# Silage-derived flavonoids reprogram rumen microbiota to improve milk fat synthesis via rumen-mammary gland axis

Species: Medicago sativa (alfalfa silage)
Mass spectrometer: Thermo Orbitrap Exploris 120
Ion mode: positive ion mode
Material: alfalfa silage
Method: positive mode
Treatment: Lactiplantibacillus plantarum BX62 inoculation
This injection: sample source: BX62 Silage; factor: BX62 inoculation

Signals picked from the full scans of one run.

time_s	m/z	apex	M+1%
233	239.1793	1.4e6	-
234	416.2467	5.5e6	26
234	255.1590	3.6e6	-
234	389.1230	2.0e6	-
234	1045.5214	1.7e6	82
234	409.1988	1.5e6	-
234	277.1409	5.1e6	17
234	314.1386	3.8e6	20
234	304.2998	2.2e6	23
234	269.1747	1.7e6	-
234	230.1750	1.5e6	-
234	315.0863	1.3e6	-
235	478.3374	2.0e6	31
235	425.2512	1.6e6	29
235	284.2582	1.2e6	-
235	434.3840	4.9e6	22
235	207.1378	4.4e6	16
235	325.2737	3.7e6	23
235	263.1253	2.4e6	-
235	381.2401	1.8e6	-
235	223.1328	1.7e6	-
235	273.2576	5.2e6	15
235	225.1484	2.1e6	-
235	633.3984	1.4e6	53
236	309.2788	7.8e6	-
236	959.5206	7.5e6	54
236	273.1849	7.5e6	18
236	347.1621	3.2e6	27
236	327.2895	2.9e6	22
236	383.2560	2.7e6	-
236	981.5039	2.5e6	58
236	673.3925	1.7e6	46
236	503.3366	1.5e6	35
236	271.1690	1.3e6	-
236	329.1723	9.4e6	26
236	289.2525	4.9e6	24
236	899.4637	2.5e6	-
236	314.2415	2.5e6	-
236	659.4130	2.5e6	44
236	457.3318	2.0e6	-
236	326.2325	1.9e6	-
236	974.4965	1.7e6	50
236	651.4101	1.5e6	36
236	324.2160	1.4e6	-
236	434.3006	3.2e6	23
236	431.2649	2.0e6	-
237	661.4282	1.9e6	40
237	622.4678	8.2e6	-
237	304.2844	8.0e6	18
237	333.2632	3.7e6	17
237	286.2739	3.5e6	-
237	448.3265	1.9e6	-
237	318.2052	1.4e6	-
237	418.3169	1.3e6	-
237	272.2947	1.2e6	-
237	658.5616	6.1e6	37
237	285.0754	4.4e6	16
237	757.5940	2.2e6	48
237	1099.5321	1.8e6	60
237	356.2500	1.7e6	-
237	268.2637	1.7e6	-
237	658.4891	1.4e6	-
237	716.5304	1.4e6	-
237	788.4922	1.3e6	-
237	832.5055	1.3e6	-
238	644.5095	5.0e6	43
238	648.5402	4.7e6	39
238	103.0865	3.6e6	-
238	76.0392	3.3e6	-
238	640.4785	3.3e6	-
238	83.0603	1.7e6	-
238	958.5092	1.7e6	-
238	145.1335	1.5e6	-
238	87.0915	1.4e6	-
238	261.1455	1.3e6	-
238	376.2596	5.3e6	27
238	642.4937	3.6e6	48
238	662.5919	3.3e6	49
238	271.1901	2.4e6	-
238	837.4592	1.9e6	40
238	255.0648	1.8e6	-
238	638.5359	1.7e6	-
238	274.2007	1.5e6	-
238	674.5550	1.3e6	47
239	572.4522	9.4e6	35
239	257.1747	8.8e6	14
239	686.5202	6.4e6	43
239	691.5360	6.1e6	49
239	398.2413	5.1e6	21
239	393.2860	3.9e6	25
239	330.2639	3.6e6	19
239	656.5463	2.8e6	57
239	203.1792	2.5e6	-
239	295.1303	2.0e6	-
239	691.4029	1.5e6	-
239	283.0970	1.3e6	-
239	428.2657	5.3e6	20
239	670.5245	1.9e6	44
239	229.1435	1.9e6	-
239	304.1910	1.6e6	-
239	826.6771	1.5e6	52
239	193.1223	1.5e6	-
239	641.4817	1.4e6	-
239	307.2270	6.6e6	18
239	295.1905	6.0e6	18
239	688.5352	3.8e6	47
239	187.1328	3.4e6	-
239	388.2696	3.3e6	28
239	109.1010	2.7e6	-
239	351.1563	2.4e6	-
239	338.2676	2.3e6	-
239	169.1221	1.8e6	-
239	321.1671	1.6e6	-
239	656.5100	1.4e6	-
239	487.3417	1.3e6	-
239	700.5361	1.3e6	-
240	257.1897	8.2e6	19
240	360.2746	6.4e6	22
240	672.5396	3.9e6	47
240	922.6976	3.6e6	43
240	427.3534	3.1e6	28
240	381.2042	2.7e6	23
240	533.3815	2.2e6	33
240	835.4445	2.1e6	45
240	261.1836	1.6e6	-
240	559.3629	1.4e6	-
240	329.1724	8.3e6	-
240	629.4021	6.8e6	42
240	624.4477	5.9e6	37
240	457.3678	5.7e6	29
240	813.4627	4.4e6	43
240	351.1941	4.2e6	20
240	623.4717	3.1e6	-
240	682.4159	1.5e6	57
240	325.1621	1.4e6	-
240	647.3790	2.7e6	35
240	345.1454	1.5e6	-
240	475.3784	1.4e6	-
241	687.3718	4.3e6	46
241	665.3892	2.6e6	43
241	660.5384	1.8e6	36
241	453.3364	1.4e6	-
241	575.2465	1.3e6	-
241	570.2907	1.3e6	-
241	82.0650	6.5e6	9
241	347.1620	3.2e6	26
241	342.2275	3.1e6	-
241	253.1413	2.8e6	-
241	639.3873	2.1e6	35
241	231.1591	1.3e6	-
241	411.2347	1.2e6	-
242	606.4731	1.3e6	-
242	811.4476	3.0e6	48
242	380.2774	2.9e6	27
242	424.3056	2.4e6	30
242	345.2631	2.2e6	-
242	243.1016	1.9e6	-
242	284.2951	1.8e6	23
242	327.2533	1.8e6	-
242	517.3868	1.3e6	-
242	364.2084	1.3e6	-
242	299.1641	8.4e6	25
242	261.1121	7.8e6	18
242	317.1747	4.2e6	23
242	448.2919	4.1e6	25
242	183.1378	2.9e6	-
242	413.3375	2.3e6	27
242	323.1843	2.1e6	-
242	319.1878	2.1e6	-
242	209.1535	1.8e6	-
242	378.2615	1.8e6	-
242	221.1899	1.4e6	-
243	358.2952	5.1e6	24
243	490.3320	5.5e6	39
243	464.2984	3.4e6	26
243	321.2040	2.9e6	21
243	630.5278	2.4e6	41
243	345.2393	2.4e6	20
244	353.2097	2.3e6	-
244	333.2633	2.2e6	-
244	287.2366	2.2e6	23
244	361.1987	2.0e6	-
244	418.2618	1.3e6	-
244	283.0600	5.0e6	16
244	261.2211	2.8e6	-
244	369.2621	1.5e6	-
244	339.2160	1.3e6	-
244	673.3922	2.9e6	39
244	633.3986	2.2e6	45
244	265.1409	2.1e6	-
244	651.4099	1.7e6	42
244	615.3877	1.3e6	-
245	400.3422	2.1e6	-
245	288.2898	1.6e6	-
245	603.4259	3.1e6	40
245	409.2927	2.0e6	-
245	366.2223	1.4e6	-
245	436.3176	6.4e6	25
245	314.3419	5.5e6	22
245	282.2790	5.3e6	21
245	439.3572	4.7e6	34
245	369.1804	3.8e6	17
245	364.2253	3.7e6	-
245	346.2581	2.4e6	-
245	363.2145	2.3e6	-
245	362.2318	2.0e6	-
245	458.3709	1.8e6	-
245	411.3085	1.4e6	-
245	421.3463	1.4e6	-
246	367.2458	8.5e6	18
246	971.4846	5.5e6	54
246	309.2423	2.8e6	-
246	369.2036	2.7e6	-
246	993.4665	2.4e6	58
246	610.5043	2.2e6	40
246	227.1640	1.6e6	-
246	339.1569	1.5e6	-
246	271.1691	1.5e6	-
246	645.3637	1.5e6	47
246	663.3739	1.4e6	44
246	380.2767	2.5e6	-
246	362.2899	2.5e6	23
246	469.3317	2.2e6	-
247	503.1815	2.7e6	32
247	451.2845	2.0e6	28
247	391.2089	1.4e6	-
247	471.3469	5.5e6	35
247	235.1328	5.0e6	13
247	249.1096	4.1e6	-
247	348.2744	2.9e6	-
247	312.2897	2.3e6	-
247	470.3408	2.0e6	-
247	453.3364	1.4e6	-
247	231.1591	1.2e6	-
247	253.1410	2.2e6	-
247	656.5457	2.1e6	44
247	501.3577	1.4e6	-
248	241.1797	6.9e6	14
248	285.2423	4.3e6	18
248	325.2356	4.1e6	20
248	674.5564	4.0e6	41
248	191.1429	3.7e6	17
248	336.2524	2.1e6	-
248	303.2529	1.6e6	-
248	358.2351	1.3e6	-
248	672.5409	3.3e6	44
248	732.5042	2.6e6	34
248	599.3558	2.5e6	39
248	730.4888	2.2e6	57
248	329.1725	2.1e6	-
248	330.3002	1.8e6	-
248	714.4941	1.2e6	-
249	677.4236	8.7e6	44
249	432.2381	7.8e6	26
249	619.4206	7.7e6	38
249	395.2194	7.3e6	20
249	437.1933	5.8e6	29
249	672.4682	4.6e6	41
249	400.3055	4.4e6	24
249	425.3779	3.5e6	36
249	213.1484	3.0e6	-
249	455.3519	2.9e6	-
249	453.1675	2.6e6	26
249	354.3364	2.3e6	23
249	267.1953	2.2e6	-
249	458.2541	2.0e6	-
249	443.3892	1.9e6	39
249	289.2158	1.7e6	-
249	233.1535	1.7e6	-
249	201.1484	1.7e6	-
249	594.4001	1.7e6	45
249	388.3056	1.5e6	-
249	517.3863	8.7e6	35
249	441.3727	8.1e6	29
249	281.2109	6.0e6	18
249	847.4084	4.7e6	48
249	281.2474	2.1e6	-
249	263.2369	1.8e6	-
249	689.4597	1.3e6	-
250	319.1878	6.3e6	-
250	279.1952	3.2e6	-
250	297.2058	2.9e6	-
250	317.2689	1.6e6	-
250	305.2109	6.5e6	18
250	320.2581	6.3e6	-
250	462.4149	1.9e6	-
250	851.4396	1.6e6	-
250	428.3003	1.4e6	-
251	237.1847	8.9e6	17
251	217.1585	5.2e6	15
251	345.2036	4.1e6	19
251	221.1534	3.9e6	21
251	219.1742	3.4e6	16
251	331.2479	3.4e6	19
251	172.1694	3.3e6	-
251	265.2161	2.8e6	-
251	360.2511	2.5e6	28
251	199.1480	2.5e6	-
251	310.2371	2.4e6	22
251	201.1636	2.2e6	-
251	207.1742	2.1e6	-
251	400.2691	2.1e6	-
251	440.3003	1.8e6	-
251	1059.5003	1.7e6	53
251	207.1378	1.6e6	-
251	299.0552	1.4e6	-
251	355.1852	1.4e6	-
251	345.2632	1.3e6	-
251	355.2837	1.2e6	-
251	432.2966	7.8e6	24
251	253.1797	6.1e6	16
251	442.3161	3.4e6	24
251	103.0864	3.4e6	-
251	189.1636	2.1e6	-
251	451.2669	1.8e6	-
251	203.1429	1.6e6	-
251	229.1947	1.3e6	-
251	267.1565	1.3e6	-
251	559.3621	1.2e6	-
251	224.0836	1.2e6	-
251	665.4032	1.2e6	-
252	359.2790	8.1e6	21
252	356.2793	4.7e6	27
252	473.3625	2.0e6	40
252	363.1776	1.5e6	-
252	85.0759	8.6e6	-
252	259.2053	3.4e6	19
252	673.3916	2.0e6	-
252	408.2740	2.0e6	-
252	255.1952	1.8e6	-
252	341.2684	5.3e6	15
252	645.4327	4.3e6	37
252	288.2532	2.4e6	-
252	687.3719	1.7e6	49
252	655.2760	1.5e6	-
253	181.1221	6.9e6	9
253	375.2140	6.5e6	21
253	351.1931	6.2e6	23
253	383.2776	3.7e6	26
253	361.2953	2.1e6	-
253	343.2840	1.4e6	-
253	391.2454	6.4e6	21
253	344.2429	3.3e6	-
253	253.1620	2.8e6	-
253	199.1326	1.6e6	-
253	472.2918	1.4e6	-
254	277.1797	8.4e6	-
254	439.3570	5.0e6	34
254	325.2373	4.3e6	23
254	365.1724	2.1e6	-
254	659.4139	1.7e6	-
254	347.2556	6.4e6	19
254	295.1903	5.3e6	18
254	347.2192	4.4e6	19
254	307.2630	3.0e6	22
254	327.2167	2.5e6	22
254	257.1748	2.2e6	-
254	299.1276	2.0e6	-
254	239.1641	1.4e6	-
254	1029.5260	1.4e6	61
254	321.1098	1.4e6	-
254	344.2784	1.4e6	-
254	457.3676	9.1e6	31
254	286.3103	5.6e6	22
254	372.2742	3.5e6	24
254	407.2405	2.1e6	27
255	323.2579	8.9e6	21
255	349.2354	5.4e6	-
255	241.1797	5.2e6	18
255	675.4077	5.0e6	36
255	444.4047	4.3e6	29
255	515.3708	3.9e6	32
255	670.4527	3.6e6	39
255	627.2813	3.5e6	-
255	201.1483	2.4e6	-
255	955.4892	2.3e6	52
255	370.2583	2.1e6	27
255	376.3056	6.6e6	21
255	323.2214	4.9e6	21
255	273.1848	4.3e6	19
255	345.2036	2.6e6	21
255	389.2299	2.5e6	25
255	397.2351	2.4e6	23
255	251.2004	1.9e6	-
255	223.1327	1.5e6	-
255	641.2608	1.5e6	39
255	444.2966	1.3e6	-
255	639.3869	1.2e6	43
255	351.2523	6.3e6	21
255	261.2211	4.0e6	20
255	353.2088	3.8e6	20
255	373.1986	1.6e6	-
255	930.5457	1.3e6	50
256	935.4973	3.4e6	52
256	289.2524	3.4e6	24
256	402.3213	2.5e6	22
256	941.5113	1.8e6	49
256	225.1847	2.3e6	-
256	179.1429	2.0e6	-
256	243.1953	1.9e6	-
